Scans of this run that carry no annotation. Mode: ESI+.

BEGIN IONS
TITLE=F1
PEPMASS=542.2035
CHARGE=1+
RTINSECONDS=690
184.051 11
401.326 3
484.473 5
497.342 4
524.368 29
525.244 100
END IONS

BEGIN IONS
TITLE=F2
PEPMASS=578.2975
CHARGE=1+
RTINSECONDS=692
239.174 38
247.262 17
265.246 55
266.180 17
321.236 14
425.354 14
480.417 10
493.110 19
503.464 12
515.266 12
516.245 10
518.228 29
520.468 14
521.795 15
522.437 31
533.386 25
534.517 18
535.201 14
559.445 10
560.346 100
561.318 52
570.293 16
END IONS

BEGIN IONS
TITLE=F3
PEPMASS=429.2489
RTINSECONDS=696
98.984 100
149.044 8
208.952 49
318.921 7
341.017 15
359.027 20
END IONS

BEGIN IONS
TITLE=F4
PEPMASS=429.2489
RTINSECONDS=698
208.924 15
318.864 100
340.980 23
END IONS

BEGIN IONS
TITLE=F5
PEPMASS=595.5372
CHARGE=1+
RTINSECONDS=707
258.068 3
298.016 4
334.351 3
384.893 4
455.211 4
481.295 6
490.318 4
502.461 5
505.545 5
508.231 4
537.463 12
539.218 100
540.262 20
565.094 14
566.341 6
577.355 17
578.444 7
579.190 6
587.110 5
END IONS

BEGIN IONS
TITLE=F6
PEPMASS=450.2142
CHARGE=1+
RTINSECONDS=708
394.087 4
405.142 100
432.376 20
433.359 32
END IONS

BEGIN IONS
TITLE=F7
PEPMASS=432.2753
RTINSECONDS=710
201.164 12
205.997 6
208.989 5
210.044 6
227.174 7
229.211 6
318.985 12
320.010 7
320.939 37
321.998 17
322.887 22
349.280 28
377.181 4
387.102 8
396.374 7
414.344 22
415.271 100
END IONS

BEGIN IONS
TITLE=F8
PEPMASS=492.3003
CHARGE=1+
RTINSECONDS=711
183.999 9
195.084 100
278.193 4
321.280 4
352.253 3
429.362 10
432.242 6
433.288 3
447.294 36
456.326 4
457.327 5
460.444 5
474.288 47
475.318 12
END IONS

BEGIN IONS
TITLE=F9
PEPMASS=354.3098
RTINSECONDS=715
103.079 10
171.189 5
172.164 4
175.036 4
183.919 3
242.037 4
253.222 3
266.938 51
285.150 5
291.220 3
309.263 5
318.269 100
319.394 8
336.334 10
337.166 6
END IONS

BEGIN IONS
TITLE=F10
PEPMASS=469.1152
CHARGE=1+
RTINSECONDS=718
183.990 100
185.048 7
278.266 6
298.306 15
397.310 5
405.396 6
409.120 7
413.058 84
414.073 10
423.309 26
424.264 7
432.437 3
433.333 3
450.345 63
451.290 64
452.412 13
460.380 4
END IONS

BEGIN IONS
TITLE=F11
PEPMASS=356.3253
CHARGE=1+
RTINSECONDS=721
102.977 8
128.105 4
174.876 13
183.203 6
238.113 5
255.106 12
256.176 6
267.968 11
269.027 13
282.154 6
283.698 9
287.125 3
292.230 10
293.264 23
296.323 9
311.141 100
318.374 51
322.279 9
330.801 6
338.362 42
339.353 36
349.109 6
END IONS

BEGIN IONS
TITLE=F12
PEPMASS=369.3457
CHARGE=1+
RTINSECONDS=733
147.039 3
171.120 3
181.012 6
201.066 3
233.270 4
257.139 4
259.161 5
280.168 14
281.043 14
295.241 4
296.300 100
309.237 6
310.223 6
313.066 44
323.272 18
324.179 29
327.024 39
333.188 6
337.236 6
351.171 49
352.313 11
END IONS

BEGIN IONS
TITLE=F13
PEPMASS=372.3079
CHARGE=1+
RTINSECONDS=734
85.012 9
86.034 3
187.092 4
211.180 8
212.187 9
296.211 15
313.210 27
314.208 100
328.267 23
355.322 9
356.422 4
357.046 22
END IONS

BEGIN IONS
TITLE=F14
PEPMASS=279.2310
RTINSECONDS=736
95.120 7
109.090 10
119.095 6
123.129 7
127.012 45
135.085 29
137.116 21
139.114 8
141.040 6
151.019 10
153.030 16
163.106 7
165.152 9
177.154 6
179.194 12
181.121 6
195.066 10
205.230 9
233.253 17
243.181 37
261.260 100
262.197 6
END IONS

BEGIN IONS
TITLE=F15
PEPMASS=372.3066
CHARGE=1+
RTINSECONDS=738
85.049 9
128.983 3
211.133 11
259.098 5
260.198 8
309.205 3
313.208 100
327.253 7
336.199 4
354.254 5
355.294 8
356.048 42
END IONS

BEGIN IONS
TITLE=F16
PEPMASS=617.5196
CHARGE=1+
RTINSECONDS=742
302.232 27
320.242 100
338.252 5
581.488 75
599.498 25
617.514 9
END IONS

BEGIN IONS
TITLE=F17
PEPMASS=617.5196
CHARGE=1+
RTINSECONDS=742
302.322 3
320.167 4
581.471 89
599.498 100
600.463 7
END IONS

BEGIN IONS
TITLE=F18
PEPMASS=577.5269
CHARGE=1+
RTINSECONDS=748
121.160 7
217.974 15
221.009 11
239.277 7
247.235 10
265.164 36
280.147 23
281.981 8
297.231 9
298.107 12
378.142 9
449.361 6
467.201 50
503.309 7
504.340 14
506.285 14
514.340 6
517.313 16
542.399 11
546.411 7
559.470 88
560.494 100
END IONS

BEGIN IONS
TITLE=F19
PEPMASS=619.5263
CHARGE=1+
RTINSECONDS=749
303.234 9
304.230 22
320.241 14
321.245 44
322.241 99
340.251 9
583.488 100
601.499 46
END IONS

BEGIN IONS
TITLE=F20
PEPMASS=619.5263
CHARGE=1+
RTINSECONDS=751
439.244 7
559.345 3
583.517 72
601.521 100
602.496 5
END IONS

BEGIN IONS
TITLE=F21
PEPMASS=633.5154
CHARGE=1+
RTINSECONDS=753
95.086 3
318.209 100
334.205 15
336.220 65
352.179 12
354.230 14
370.188 4
END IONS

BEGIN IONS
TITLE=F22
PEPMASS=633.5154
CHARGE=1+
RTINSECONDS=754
293.256 13
318.222 59
334.225 22
335.335 3
336.214 100
349.353 12
352.141 22
447.366 5
477.417 10
507.473 4
573.558 3
597.515 4
613.424 8
615.451 94
616.403 9
629.456 3
631.464 94
END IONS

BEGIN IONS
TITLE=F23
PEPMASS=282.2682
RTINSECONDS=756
245.236 4
246.290 4
247.197 45
264.249 14
265.217 100
END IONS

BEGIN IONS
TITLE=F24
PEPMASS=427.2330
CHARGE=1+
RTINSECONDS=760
111.003 4
128.913 15
269.148 100
287.226 22
342.129 9
409.380 5
END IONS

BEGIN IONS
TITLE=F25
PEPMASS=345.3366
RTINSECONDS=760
108.045 5
109.102 4
149.896 3
208.846 4
229.085 4
246.145 7
282.816 3
297.868 3
298.211 6
313.224 100
327.229 7
END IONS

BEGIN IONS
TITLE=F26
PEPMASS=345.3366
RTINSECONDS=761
155.969 15
192.177 12
204.177 11
205.238 11
217.075 7
218.014 10
244.199 7
245.078 9
246.209 46
274.224 9
280.166 9
282.299 10
285.281 8
298.326 46
299.359 19
303.157 9
309.289 9
310.340 12
313.298 100
314.138 21
327.325 63
328.336 18
END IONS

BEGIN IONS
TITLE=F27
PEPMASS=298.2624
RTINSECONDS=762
263.139 13
280.251 18
281.199 100
END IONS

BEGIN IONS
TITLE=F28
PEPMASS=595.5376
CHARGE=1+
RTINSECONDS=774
146.073 10
157.858 6
184.073 100
194.114 25
207.999 6
220.130 11
222.232 5
222.966 5
256.169 5
265.006 9
283.019 26
313.271 12
378.228 19
381.835 5
396.242 13
407.018 6
415.222 15
417.291 6
433.236 7
515.217 18
516.219 7
577.520 21
END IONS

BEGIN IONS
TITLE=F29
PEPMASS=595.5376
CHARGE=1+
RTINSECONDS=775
184.117 10
194.103 11
220.038 13
260.218 12
298.241 13
320.220 11
393.317 7
396.186 34
415.303 58
416.204 7
487.337 8
490.345 9
502.234 8
515.305 8
516.310 10
535.521 9
537.526 20
539.343 15
563.482 10
577.410 100
578.203 34
584.275 9
END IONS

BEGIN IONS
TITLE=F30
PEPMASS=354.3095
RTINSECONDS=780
103.072 100
169.933 3
174.134 4
175.120 29
210.148 8
211.130 6
217.278 6
224.077 5
225.171 31
266.982 29
268.183 7
280.171 24
281.078 15
291.080 8
295.292 7
296.360 14
306.850 9
309.259 29
318.160 20
319.176 4
322.221 7
337.377 44
END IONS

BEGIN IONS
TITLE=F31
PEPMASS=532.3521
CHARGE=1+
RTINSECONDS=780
319.108 5
375.171 100
431.233 80
487.296 28
532.353 5
END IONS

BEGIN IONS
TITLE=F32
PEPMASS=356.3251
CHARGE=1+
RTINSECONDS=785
159.986 11
185.117 21
191.097 9
212.148 29
213.042 27
230.074 12
249.214 18
252.126 22
256.122 16
269.065 60
276.188 17
284.296 30
292.209 18
296.274 15
301.221 19
309.350 27
310.948 94
318.303 21
320.993 10
324.318 10
338.280 100
339.258 65
END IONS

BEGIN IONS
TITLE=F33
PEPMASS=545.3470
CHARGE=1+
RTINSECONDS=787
207.950 16
246.942 14
264.773 12
266.239 46
269.266 18
285.147 19
320.354 25
397.147 14
447.206 51
449.278 14
458.438 13
460.472 13
481.314 18
483.142 22
487.310 44
491.148 13
500.298 13
515.103 13
516.472 24
526.692 73
527.473 100
528.357 37
END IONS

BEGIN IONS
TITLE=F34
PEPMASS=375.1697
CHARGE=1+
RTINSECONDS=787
263.046 50
319.109 100
375.171 56
END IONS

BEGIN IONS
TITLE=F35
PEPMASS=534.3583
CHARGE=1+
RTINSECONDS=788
320.111 5
321.117 4
375.172 18
376.174 79
377.177 98
431.231 5
432.237 44
433.240 100
488.298 7
489.303 44
END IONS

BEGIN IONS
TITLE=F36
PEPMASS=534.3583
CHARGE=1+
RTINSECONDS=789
432.249 8
433.231 17
488.392 18
489.300 100
END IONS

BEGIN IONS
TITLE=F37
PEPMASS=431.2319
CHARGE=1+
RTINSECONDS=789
318.877 14
320.859 24
375.072 100
END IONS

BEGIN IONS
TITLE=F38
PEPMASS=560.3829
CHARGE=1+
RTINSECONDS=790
236.095 14
266.033 35
296.123 7
318.171 20
390.353 8
403.245 13
423.366 9
431.304 22
432.190 8
438.099 8
463.327 15
479.189 8
487.309 22
488.305 8
501.117 27
513.295 8
515.342 11
516.693 49
525.443 42
526.647 55
543.480 100
544.459 18
END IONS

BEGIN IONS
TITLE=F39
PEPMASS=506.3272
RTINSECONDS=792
128.981 8
161.081 3
183.086 8
282.102 6
284.123 12
334.213 13
359.250 3
371.211 6
380.259 9
462.342 8
475.768 3
488.545 55
489.317 100
END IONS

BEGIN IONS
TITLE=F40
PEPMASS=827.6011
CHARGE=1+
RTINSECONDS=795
341.278 89
437.314 8
442.275 6
487.311 7
509.320 7
523.336 10
531.404 100
532.306 83
572.338 6
599.205 7
628.841 10
659.428 8
687.358 8
702.618 6
740.633 20
743.422 8
750.406 16
772.445 6
809.406 15
810.547 61
811.593 6
812.561 6
END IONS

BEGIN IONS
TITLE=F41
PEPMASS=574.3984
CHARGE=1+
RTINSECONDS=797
123.088 7
263.233 11
367.445 6
389.326 34
403.302 6
431.325 24
433.287 10
449.482 6
487.335 100
510.406 6
512.117 6
514.408 6
515.396 9
516.281 13
517.518 6
529.316 44
532.339 6
538.799 11
542.493 9
555.464 12
556.399 54
557.404 21
END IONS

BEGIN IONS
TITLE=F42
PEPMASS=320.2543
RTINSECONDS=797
263.046 16
264.049 53
302.247 3
320.254 100
END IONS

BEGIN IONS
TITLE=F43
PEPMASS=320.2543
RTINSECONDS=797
263.092 35
264.005 100
265.041 5
END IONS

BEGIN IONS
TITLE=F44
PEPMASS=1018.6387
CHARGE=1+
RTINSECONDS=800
509.318 4
529.329 4
531.296 53
532.277 100
691.074 3
715.356 4
721.278 9
796.348 3
874.517 5
897.604 5
957.535 3
978.616 3
1000.664 10
1009.538 4
1013.999 6
END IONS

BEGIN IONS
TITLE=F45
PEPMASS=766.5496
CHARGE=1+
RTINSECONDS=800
319.108 11
375.171 100
431.233 29
487.295 4
END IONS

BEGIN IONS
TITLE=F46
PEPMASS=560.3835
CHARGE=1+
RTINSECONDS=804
170.042 5
189.098 7
214.172 6
329.388 7
346.097 10
381.312 6
416.414 13
419.294 7
431.338 7
445.356 12
482.024 11
483.426 7
487.399 38
497.432 26
508.303 6
515.340 40
516.153 11
524.723 19
525.393 50
526.523 6
542.545 100
543.409 36
END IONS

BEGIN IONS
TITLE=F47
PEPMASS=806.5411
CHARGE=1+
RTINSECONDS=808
184.101 13
286.959 6
317.178 7
320.262 15
382.401 8
441.364 6
524.486 8
533.587 5
621.553 7
682.262 9
701.693 6
719.492 19
732.357 6
744.523 10
749.292 9
751.354 7
762.431 7
767.280 10
788.470 100
789.420 12
802.070 7
803.104 5
END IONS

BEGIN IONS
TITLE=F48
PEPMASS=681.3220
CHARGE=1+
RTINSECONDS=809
194.934 100
605.438 3
621.476 5
623.373 4
636.281 3
663.452 11
664.710 5
END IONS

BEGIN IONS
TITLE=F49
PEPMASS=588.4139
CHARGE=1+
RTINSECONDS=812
271.272 7
294.227 7
309.121 8
465.513 7
487.120 14
488.522 9
489.389 11
498.414 13
527.254 20
530.314 13
531.338 19
535.462 12
542.320 13
543.281 35
544.315 9
545.281 7
552.903 74
553.597 9
556.595 7
569.393 37
570.445 100
571.346 94
END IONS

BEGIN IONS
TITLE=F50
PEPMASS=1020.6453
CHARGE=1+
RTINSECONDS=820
359.321 20
512.271 16
531.372 33
532.299 87
533.221 100
534.149 29
554.299 16
620.455 11
661.465 13
693.338 12
707.267 12
725.462 12
826.501 24
836.118 17
875.921 16
935.616 18
957.870 14
976.421 26
979.557 19
984.534 16
989.958 30
1001.561 19
END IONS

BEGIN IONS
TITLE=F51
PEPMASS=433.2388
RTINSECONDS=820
98.984 100
208.952 26
210.949 33
212.947 4
244.997 7
320.918 5
321.028 3
322.914 5
376.172 5
377.089 7
377.177 12
END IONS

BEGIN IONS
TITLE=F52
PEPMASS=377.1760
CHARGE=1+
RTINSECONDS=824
263.046 7
264.049 25
265.051 35
319.108 3
320.112 34
321.114 100
377.177 71
END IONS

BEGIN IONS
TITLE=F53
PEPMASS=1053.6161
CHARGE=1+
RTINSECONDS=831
504.186 12
512.124 8
545.454 100
585.217 54
758.402 15
863.000 9
937.548 34
971.437 12
993.469 12
997.480 93
998.463 40
1002.156 6
1009.699 37
1017.522 35
1035.691 39
1042.928 11
END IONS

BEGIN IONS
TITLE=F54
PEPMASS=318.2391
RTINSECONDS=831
263.046 100
318.240 55
END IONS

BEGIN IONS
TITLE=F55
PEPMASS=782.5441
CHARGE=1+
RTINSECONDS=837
316.779 20
433.199 19
470.696 15
471.731 17
513.173 37
579.113 24
620.641 20
641.438 12
652.383 17
674.445 15
682.786 22
683.479 14
684.669 42
696.132 26
697.318 62
705.111 32
723.597 100
726.297 26
738.233 28
739.657 20
764.470 35
773.580 14
END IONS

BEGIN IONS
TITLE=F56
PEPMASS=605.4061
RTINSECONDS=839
135.047 12
137.091 6
151.103 7
153.166 8
247.248 8
249.232 10
265.191 100
267.257 44
293.298 6
321.215 13
323.309 6
418.151 6
529.312 5
531.550 15
546.495 7
547.368 41
549.374 15
562.386 9
563.302 6
569.384 10
587.393 27
588.417 12
END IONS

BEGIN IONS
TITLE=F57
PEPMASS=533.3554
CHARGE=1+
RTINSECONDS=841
319.107 3
375.170 53
376.174 100
431.233 26
432.237 97
487.294 3
488.299 39
533.356 7
END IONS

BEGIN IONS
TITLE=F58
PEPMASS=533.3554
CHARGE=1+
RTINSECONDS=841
431.223 7
432.256 20
487.397 12
488.309 100
END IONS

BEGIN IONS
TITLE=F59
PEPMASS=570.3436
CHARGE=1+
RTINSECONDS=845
104.107 7
124.999 6
184.073 100
185.076 34
186.077 18
END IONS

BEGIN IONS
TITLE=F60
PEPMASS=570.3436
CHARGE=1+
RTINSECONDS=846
183.984 56
184.945 21
186.030 13
385.355 7
513.259 3
514.273 13
550.417 4
551.346 11
552.302 100
END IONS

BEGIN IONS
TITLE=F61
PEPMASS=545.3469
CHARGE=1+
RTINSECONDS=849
183.995 100
185.036 5
266.159 4
526.398 62
527.384 46
528.276 4
END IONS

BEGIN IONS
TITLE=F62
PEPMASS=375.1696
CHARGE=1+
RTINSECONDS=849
263.046 51
319.109 100
375.171 58
END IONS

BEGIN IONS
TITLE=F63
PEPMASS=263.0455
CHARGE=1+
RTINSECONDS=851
135.111 6
146.999 3
163.203 8
165.009 12
179.150 3
185.091 3
219.260 3
245.172 100
246.276 5
END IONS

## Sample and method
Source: Mus musculus
Acquired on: LTQ Orbitrap Velos
Preparation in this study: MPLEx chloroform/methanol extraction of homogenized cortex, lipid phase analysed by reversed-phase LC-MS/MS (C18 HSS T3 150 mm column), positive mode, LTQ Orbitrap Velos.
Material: brain cortex
Extract: MPLEx chloroform/methanol, lipid phase
Method: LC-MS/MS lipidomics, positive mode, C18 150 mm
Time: 6 days
Treatment: wild-type West Nile virus
Strain: C57BL/6J
Title: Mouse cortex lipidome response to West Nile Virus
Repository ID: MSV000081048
